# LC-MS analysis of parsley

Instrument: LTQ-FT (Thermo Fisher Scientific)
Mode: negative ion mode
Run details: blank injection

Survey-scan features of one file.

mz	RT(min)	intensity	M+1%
650.0231	80.87	2.8e3	-
613.9088	80.87	2.1e3	-
690.6538	80.87	1.9e3	-
480.4551	80.87	1.9e3	-
552.5205	80.87	1.8e3	-
1381.2598	80.87	1.6e3	-
850.0233	80.87	1.3e3	-
920.8568	80.87	1.0e3	-
1227.7974	80.87	9.2e2	-
356.4703	80.87	8.3e2	-
442.0197	80.92	1.3e3	-
409.2786	80.92	1.1e3	-
334.8652	80.92	1.0e3	-
381.0530	80.92	9.4e2	-
1365.9764	80.92	8.6e2	-
356.4661	80.97	1.2e3	-
315.7310	80.97	8.4e2	-
581.6102	81.08	3.3e3	-
526.2194	81.08	3.1e3	-
650.0337	81.08	3.0e3	-
480.4613	81.08	2.4e3	-
613.9207	81.08	2.3e3	-
736.7028	81.08	2.2e3	-
552.5299	81.08	1.9e3	-
442.0245	81.08	1.7e3	-
409.2852	81.08	1.4e3	-
502.3012	81.08	1.2e3	-
381.0581	81.08	1.2e3	-
356.4745	81.08	1.2e3	-
789.3217	81.08	1.1e3	-
334.8692	81.08	1.1e3	-
315.7350	81.08	8.8e2	-
597.3102	81.18	1.8e3	-
485.2737	81.23	1.5e3	44
520.2171	81.23	1.4e3	-
581.5687	81.28	2.6e3	-
526.1889	81.28	2.4e3	-
613.8727	81.28	1.8e3	-
480.4290	81.28	1.3e3	-
381.0353	81.28	8.5e2	-
